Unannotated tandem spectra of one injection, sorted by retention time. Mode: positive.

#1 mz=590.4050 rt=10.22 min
89.061:41 133.085:91 165.091:41 177.113:48 177.122:20 210.122:17 236.149:21 247.202:48 247.214:17 248.208:17 289.227:19 291.230:100 291.242:36 292.229:21 292.240:31 335.263:16 447.261:36 447.272:18 573.379:18 573.404:40 574.409:22 590.406:23

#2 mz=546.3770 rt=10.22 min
89.062:28 121.061:16 121.067:24 133.086:100 147.082:20 147.089:11 165.097:48 177.108:25 177.120:24 191.106:18 209.118:25 221.139:18 247.207:24 274.224:12 291.234:95 292.240:14 335.262:18 383.116:12 403.239:28 461.188:14 505.288:12 529.375:15

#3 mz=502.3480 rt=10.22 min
89.060:39 89.064:17 121.063:44 133.088:100 135.086:14 149.031:13 149.097:13 165.091:86 177.112:20 209.122:29 247.200:23 247.209:28 291.227:38 291.238:50 314.175:11 332.191:43 359.210:48 379.161:16 380.118:25 380.130:32 381.121:13 502.347:14

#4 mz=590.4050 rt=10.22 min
87.047:9 89.061:78 121.066:29 124.075:9 133.086:100 149.099:18 165.089:43 175.102:16 177.113:51 210.156:8 211.133:10 247.204:17 289.257:10 291.230:73 291.244:22 292.239:21 335.262:17 399.178:9 447.267:33 536.257:11 573.399:38 574.405:13

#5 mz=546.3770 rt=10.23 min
71.086:10 89.061:66 121.068:21 133.085:100 147.083:14 165.084:12 165.092:13 166.088:11 177.106:14 177.114:41 209.120:13 247.208:30 273.217:10 291.232:68 292.237:10 317.256:10 335.260:12 383.118:16 403.221:10 403.238:29 530.378:11 546.370:27

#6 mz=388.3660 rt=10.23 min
91.054:44 296.332:100 297.335:14

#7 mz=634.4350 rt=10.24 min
87.045:11 89.060:37 89.066:11 131.069:10 133.084:86 133.095:31 165.096:14 175.100:17 177.114:45 209.115:10 247.209:41 265.166:11 265.177:14 291.237:100 335.256:16 412.222:9 447.242:13 491.290:13 492.308:9 617.424:49 617.441:18 618.435:18

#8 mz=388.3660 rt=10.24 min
58.067:2 91.054:49 92.059:3 296.332:100 297.335:19

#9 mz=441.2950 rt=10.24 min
89.061:77 93.068:20 117.073:17 119.055:20 121.063:100 121.069:91 133.086:48 147.083:44 161.128:20 162.961:21 163.112:31 165.093:67 165.100:53 209.112:22 247.201:28 275.100:28 282.278:28 287.199:22 291.227:43 311.222:46 359.166:21 423.289:39

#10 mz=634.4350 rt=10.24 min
89.061:43 89.069:13 121.066:14 131.069:13 133.086:100 147.079:9 165.094:19 177.111:24 221.136:12 235.139:7 247.209:16 265.168:8 291.232:40 291.249:15 292.234:12 335.262:18 384.676:7 491.289:8 553.061:7 617.428:51 618.426:12 625.137:7

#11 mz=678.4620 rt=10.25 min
89.058:14 89.064:25 121.064:7 131.073:17 133.087:100 165.092:9 168.142:9 175.097:9 177.114:70 247.199:10 247.218:8 253.149:7 265.166:11 291.231:73 292.235:8 293.247:16 335.253:7 335.264:14 353.225:10 535.307:13 661.452:42 662.460:15

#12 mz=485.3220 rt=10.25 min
87.045:23 89.057:17 89.063:94 121.062:84 121.070:100 133.083:72 133.097:46 147.080:26 156.970:22 165.092:65 177.113:27 209.084:17 209.113:28 220.970:23 220.985:26 247.196:21 247.219:22 291.233:61 292.243:19 359.200:18 445.871:19 459.795:18

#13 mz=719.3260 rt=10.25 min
104.043:1 225.100:2 233.115:1 251.750:1 296.241:1 335.026:1 348.270:1 371.157:19 371.175:13 372.176:2 509.316:1 533.286:1 550.289:1 556.277:1 603.065:1 606.331:1 611.333:1 629.353:1 669.913:1 678.327:1 699.487:1 719.337:100

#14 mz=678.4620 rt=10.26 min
89.055:8 89.060:20 89.066:8 131.070:14 133.086:100 134.086:7 147.085:7 167.110:7 175.097:13 177.113:57 211.133:9 219.118:7 221.151:11 247.201:9 291.234:69 292.238:13 335.260:17 336.263:9 535.304:10 600.793:8 661.453:93 662.459:22

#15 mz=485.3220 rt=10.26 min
89.060:89 105.033:32 121.063:76 121.073:80 133.084:55 133.091:56 135.083:34 142.941:22 147.083:82 149.095:29 165.093:100 177.113:29 192.041:20 247.198:33 247.216:40 248.215:36 291.228:30 292.238:20 391.223:36 404.221:21 444.317:32 475.420:26

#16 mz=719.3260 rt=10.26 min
176.037:1 202.073:1 252.168:3 295.187:1 315.218:1 318.218:1 356.130:1 357.817:1 371.165:24 372.165:2 372.180:1 383.193:1 418.781:1 501.377:1 515.310:1 603.388:2 603.710:1 604.040:1 618.746:1 665.428:1 702.333:1 719.336:100

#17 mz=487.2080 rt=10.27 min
142.940:2 365.145:100 367.281:4

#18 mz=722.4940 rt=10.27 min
85.110:7 89.058:15 131.071:26 133.087:100 134.090:7 163.116:9 175.094:15 177.112:40 219.125:10 221.139:14 235.131:6 247.200:6 247.213:12 255.159:7 273.223:9 291.234:58 299.187:8 335.256:20 579.343:11 705.480:63 706.489:34 722.503:97

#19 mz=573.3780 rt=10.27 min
85.102:12 89.059:42 93.074:9 121.065:26 133.085:77 133.094:17 149.097:8 151.153:12 165.090:21 177.109:12 209.115:10 211.132:7 229.054:12 239.145:7 243.157:15 247.209:68 291.235:100 447.271:8 451.203:10 552.346:9 555.237:8 556.393:7

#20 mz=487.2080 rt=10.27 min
142.939:3 365.147:100 367.284:8

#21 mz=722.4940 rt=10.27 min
87.053:10 89.062:17 89.067:10 131.071:21 133.086:100 175.092:10 175.101:22 177.106:19 177.115:19 191.109:15 221.140:14 247.199:9 247.209:9 273.215:9 291.225:26 291.238:39 317.242:12 335.259:21 579.337:12 705.485:90 706.484:35 706.507:8

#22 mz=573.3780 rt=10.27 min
89.060:47 89.069:16 93.074:7 100.119:16 121.068:20 131.079:9 133.085:100 143.112:6 147.080:13 165.096:8 177.113:28 209.120:16 247.202:32 247.212:24 291.230:31 360.215:10 429.264:9 458.451:6 501.270:6 553.593:5 556.494:6 566.642:6

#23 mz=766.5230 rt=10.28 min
87.048:4 89.062:6 133.086:26 133.095:7 175.097:8 177.112:22 191.108:5 211.134:3 219.127:3 221.140:3 235.142:3 247.207:6 265.167:4 265.177:3 291.231:21 309.186:4 335.259:7 623.362:5 749.504:42 750.500:13 750.528:8 766.530:100

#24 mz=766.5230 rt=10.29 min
87.045:3 89.058:6 89.065:4 117.100:3 131.073:3 133.086:29 175.096:4 177.114:13 221.144:4 247.206:4 255.168:3 265.173:3 273.229:3 291.223:5 291.236:11 317.246:3 335.263:5 353.221:3 623.351:3 749.507:42 750.515:17 766.531:100

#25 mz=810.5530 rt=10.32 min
89.060:6 131.069:2 133.085:12 175.097:2 177.112:11 211.131:2 211.139:2 219.122:2 221.138:4 265.167:3 291.234:7 292.242:3 298.168:2 309.194:3 335.265:2 487.240:5 488.233:8 489.230:2 727.485:2 793.534:25 794.543:11 810.556:100

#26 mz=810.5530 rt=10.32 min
117.091:2 133.083:9 133.092:12 175.099:8 175.110:2 177.113:11 177.124:3 221.137:4 235.130:2 291.232:5 335.260:7 480.219:2 487.236:4 488.222:4 489.248:3 507.753:2 639.378:3 697.810:2 729.318:3 793.537:17 794.534:15 810.559:100

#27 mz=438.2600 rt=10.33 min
98.061:68 114.089:80 161.114:100 181.021:70 211.221:80 222.028:62 234.822:64 255.164:72 265.121:100 294.257:68 316.207:72 334.097:74 430.669:62

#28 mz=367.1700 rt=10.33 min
69.063:4 87.059:6 88.042:4 124.939:18 133.103:5 204.181:5 212.164:4 241.134:8 255.071:10 255.080:7 271.218:6 286.121:4 291.152:4 295.288:4 307.155:4 326.206:4 326.252:6 327.234:100 338.400:4 350.375:9 350.390:4 353.930:4

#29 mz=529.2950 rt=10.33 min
85.099:3 112.115:3 133.088:5 247.206:4 297.231:3 361.182:6 365.143:22 365.154:9 366.153:10 405.243:3 470.214:3 487.237:9 488.239:100 489.205:4 489.232:28 514.787:3

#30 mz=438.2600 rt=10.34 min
81.078:30 91.052:42 121.064:50 159.131:52 206.157:36 211.120:100 225.129:34 229.199:33 231.184:30 233.062:37 247.210:47 259.069:30 268.091:31 269.194:30 283.181:43 286.091:34 310.201:30 330.936:57 338.223:35 364.369:30 397.161:45 420.257:30

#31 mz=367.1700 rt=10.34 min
95.087:7 97.104:8 109.101:6 113.070:4 123.115:7 124.937:12 124.948:5 166.157:8 214.179:4 255.070:12 255.083:13 258.195:5 265.144:6 271.166:5 286.140:4 289.209:4 296.212:4 310.352:5 315.078:5 327.236:100 338.379:5 346.667:7

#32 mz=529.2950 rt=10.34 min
146.071:6 207.039:3 343.206:6 361.176:4 365.145:12 365.162:7 366.142:4 367.292:3 445.241:5 487.235:5 488.235:100 489.223:8 489.242:16 495.985:3

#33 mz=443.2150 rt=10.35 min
157.104:7 174.072:9 177.173:9 183.098:26 189.091:7 193.164:12 205.883:7 272.162:8 272.226:7 288.120:12 301.145:13 302.152:8 304.187:9 331.116:100 332.124:9 333.140:8 344.193:19 362.185:8 362.196:17 365.309:7 385.196:22 403.252:7

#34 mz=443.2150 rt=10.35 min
83.086:8 89.069:10 99.081:9 107.092:10 171.003:11 183.091:17 183.104:54 222.114:10 277.987:14 288.130:34 304.195:13 316.185:11 331.114:100 331.127:30 332.125:29 344.191:24 357.340:10 361.275:9 362.187:9 379.184:14 399.417:8 425.266:9

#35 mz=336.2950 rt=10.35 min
67.055:59 81.069:55 91.067:37 93.065:30 95.083:40 97.064:30 97.103:67 107.087:44 109.103:81 114.097:35 119.089:95 133.103:88 135.125:61 136.937:33 137.135:38 147.119:31 161.134:46 165.064:100 178.086:39 225.167:40 296.264:44 319.298:33

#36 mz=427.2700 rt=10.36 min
83.056:35 101.064:55 115.076:58 117.089:45 121.106:43 128.054:38 135.079:43 166.002:39 187.058:43 219.117:36 233.107:35 272.208:36 331.201:36 331.226:100 346.222:78 381.212:36 385.245:35 386.180:64 386.264:35 387.244:91 389.249:38 427.269:88

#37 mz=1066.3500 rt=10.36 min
149.021:8 207.066:65 265.111:67 266.108:9 413.120:43 414.134:12 471.166:51 472.171:9 619.169:24 619.191:30 620.187:14 677.208:14 677.230:23 678.219:8 825.245:38 826.243:9 883.282:14 884.281:15 1025.610:8 1031.301:100 1032.305:84 1066.337:41

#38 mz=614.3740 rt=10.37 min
89.058:45 109.101:48 133.086:100 144.069:29 177.106:45 237.110:38 248.178:39 254.137:51 270.187:32 339.316:30 355.173:51 365.201:61 374.173:32 387.268:34 388.219:51 406.053:29 474.343:32 500.319:35 553.375:29 573.273:44 584.861:32 596.263:59

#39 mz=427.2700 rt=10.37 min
59.050:48 71.052:31 83.087:39 99.987:60 109.102:43 123.118:42 171.116:32 173.027:40 207.924:34 215.115:54 245.066:48 273.175:36 274.185:69 305.175:36 329.185:47 335.183:52 345.220:70 345.332:70 386.181:65 386.195:100 387.165:41 427.275:92

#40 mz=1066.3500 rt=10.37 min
207.066:59 208.070:8 265.109:34 265.123:10 413.122:55 413.152:7 414.134:9 471.159:28 471.185:8 472.166:8 619.181:37 620.192:14 677.218:17 677.257:7 678.228:8 825.236:29 826.266:6 883.283:10 1031.296:100 1032.301:73 1033.304:7 1066.334:22

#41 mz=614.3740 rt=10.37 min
87.046:49 102.076:90 103.078:45 114.098:74 133.085:54 165.092:82 191.768:88 199.099:40 296.143:41 346.085:41 346.342:73 407.204:100 421.309:49 435.932:54 519.429:43 521.381:41 523.807:59 533.346:65 553.030:63 555.239:49 555.318:54 569.735:62

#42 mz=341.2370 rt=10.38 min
86.060:36 93.073:33 107.085:34 113.137:36 129.071:49 142.084:34 163.023:33 209.935:32 221.112:78 234.129:38 253.105:33 259.098:32 259.119:38 259.171:33 268.138:93 271.183:100 278.111:65 281.302:83 282.058:47 291.326:100 301.087:59 324.351:34

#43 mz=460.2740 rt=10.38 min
133.085:14 206.139:16 224.984:16 233.124:16 253.011:30 265.023:55 267.039:100 267.131:16 279.038:16 280.283:14 281.044:29 316.214:16 321.077:43 321.090:14 349.112:16 361.206:16 375.239:21 378.384:18 379.152:15 401.271:23 419.289:28 443.274:17

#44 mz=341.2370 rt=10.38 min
77.036:28 133.106:46 135.120:22 137.142:25 147.115:34 165.089:35 171.093:46 172.094:23 178.071:29 178.117:32 224.111:23 237.142:25 242.124:35 244.178:47 251.117:20 267.130:27 285.128:25 296.155:31 301.067:42 301.080:100 324.137:24 324.195:59

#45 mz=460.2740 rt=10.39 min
92.039:52 109.105:49 112.110:61 135.117:46 195.130:46 205.147:58 210.971:64 222.983:52 239.004:67 250.997:79 265.004:69 265.019:93 267.028:94 291.765:61 305.280:49 349.123:100 379.158:78 379.263:70 383.339:54 397.317:54 419.221:55 420.282:57

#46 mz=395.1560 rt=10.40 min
97.109:49 112.111:20 126.012:20 139.113:26 149.082:21 156.183:100 156.927:24 197.032:21 210.155:22 237.112:23 241.192:19 250.249:26 254.867:36 260.246:22 272.154:25 282.174:22 289.150:21 293.216:32 335.287:20 336.129:21 339.164:51 355.212:21

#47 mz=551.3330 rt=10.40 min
231.100:73 255.206:80 367.206:97 402.101:95 413.150:88 510.304:75 512.373:78 516.406:100

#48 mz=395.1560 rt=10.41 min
67.054:29 119.092:40 121.098:30 133.049:24 154.084:29 159.970:41 199.087:27 199.155:100 213.090:41 265.012:28 278.242:28 279.163:29 283.187:30 296.215:83 297.204:24 312.035:33 313.328:24 314.210:36 335.332:50 349.095:38 368.305:34 374.682:30

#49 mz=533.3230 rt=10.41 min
59.047:31 120.083:36 171.115:31 227.146:47 250.164:30 304.227:39 399.828:100 400.278:36 405.224:29 410.134:45 410.151:69 415.926:29 421.196:47 424.788:36 435.271:29 453.750:36 462.387:83 477.308:34 493.282:44 515.318:68 515.359:34 516.328:31

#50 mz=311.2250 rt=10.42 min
79.054:18 81.072:40 84.089:19 95.089:33 107.086:100 108.093:46 109.099:37 120.043:24 123.113:35 123.122:25 137.137:26 163.025:19 173.138:34 179.189:35 189.009:32 193.083:18 200.154:31 205.192:18 251.181:25 252.146:27 270.282:18 295.959:24

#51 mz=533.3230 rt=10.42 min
99.054:46 112.119:67 116.083:60 255.094:49 278.260:100 291.168:92 292.770:44 351.235:42 367.195:76 370.233:67 398.899:61 410.142:77 411.131:76 411.145:63 445.358:50 449.223:83 456.189:54 457.285:49 475.272:46 491.790:70 493.264:48 520.399:40

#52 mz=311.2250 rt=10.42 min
81.072:59 83.084:72 109.101:100 123.116:46 134.105:41 144.080:35 145.077:49 152.157:37 160.115:34 167.080:37 177.116:34 193.019:51 203.023:35 237.166:37 253.109:55 261.254:51 262.254:46 268.133:55 268.253:51 275.182:48 276.174:35 311.229:77

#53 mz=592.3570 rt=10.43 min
133.093:89 136.088:70 180.179:93 202.161:75 244.101:70 309.209:64 336.210:70 367.198:100 374.237:95 381.292:86 415.202:82 429.209:73 464.456:70 521.457:75 531.756:64 534.165:89 551.342:86 561.827:77 566.411:64 574.298:75 575.365:66 575.475:86

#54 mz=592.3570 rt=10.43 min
87.049:50 109.102:52 119.093:45 121.063:45 192.110:58 255.108:56 289.197:64 328.211:62 370.178:45 377.178:45 402.169:58 410.245:45 451.229:45 454.718:47 488.368:61 489.337:94 520.735:47 542.419:55 549.988:62 553.137:58 556.455:100 575.411:76

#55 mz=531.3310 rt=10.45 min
407.139:14 408.133:14 408.148:16 409.138:100 430.302:12 473.344:19 491.363:14

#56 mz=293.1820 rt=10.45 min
55.058:17 67.058:12 79.055:10 81.032:17 82.071:12 91.052:14 91.057:16 95.050:38 95.056:17 95.087:14 107.087:15 109.105:13 119.083:13 121.075:13 123.079:15 123.130:13 147.078:11 151.108:29 151.114:100 163.112:25 195.163:17 205.123:10

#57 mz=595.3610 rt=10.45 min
100.114:35 155.131:61 165.080:35 267.212:45 315.205:33 333.201:44 367.217:61 367.324:62 423.704:35 447.245:33 466.430:52 481.275:33 487.338:32 519.178:52 550.404:39 554.042:100 555.312:58 556.195:43 559.336:39 573.584:36 577.445:48 578.410:58

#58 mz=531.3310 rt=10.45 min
408.139:31 409.143:100 411.314:22 473.344:66 486.774:23

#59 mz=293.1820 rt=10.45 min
71.055:8 72.082:8 81.071:10 93.072:16 95.049:38 95.054:36 95.086:9 105.070:23 107.087:10 109.101:7 117.068:10 135.090:10 135.127:8 145.103:16 151.112:100 152.121:11 159.113:9 163.104:8 165.124:19 212.973:8 222.061:8 236.142:7

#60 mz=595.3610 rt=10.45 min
120.087:27 125.101:25 288.115:30 305.110:39 315.192:26 319.130:61 328.245:28 346.102:44 350.169:48 367.193:38 371.236:33 373.225:34 395.361:32 417.239:30 417.741:30 427.244:31 429.353:100 430.502:32 445.245:30 555.158:50 556.209:47 584.095:47

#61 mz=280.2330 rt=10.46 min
67.051:13 69.071:27 79.053:21 81.071:48 83.084:19 83.089:10 91.055:20 93.070:22 95.087:100 97.101:20 105.068:43 105.076:14 107.092:23 109.099:25 109.107:52 119.086:23 121.102:28 133.101:24 147.118:15 201.045:20 202.052:50 245.228:21

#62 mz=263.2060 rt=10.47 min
67.054:27 81.072:100 91.053:18 93.069:28 95.083:33 95.089:73 105.069:45 105.075:17 107.087:28 109.105:28 111.083:18 118.925:38 121.098:21 133.105:20 136.935:44 192.098:27 207.109:39 208.115:17 219.118:21 221.119:20 235.139:29 235.156:16

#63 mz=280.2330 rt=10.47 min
69.067:15 69.073:14 79.054:16 81.071:73 83.081:14 83.087:16 95.086:100 97.103:19 105.071:42 107.086:53 109.101:52 114.093:17 119.087:35 121.101:20 123.083:13 123.119:21 133.102:49 161.134:21 189.167:16 201.046:33 202.052:69 245.222:13

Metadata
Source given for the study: cover crops
Preparation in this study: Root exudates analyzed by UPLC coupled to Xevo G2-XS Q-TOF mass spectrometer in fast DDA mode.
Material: root exudate
Data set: CoverCrop RootExudates LCMS/MS DDA
Repository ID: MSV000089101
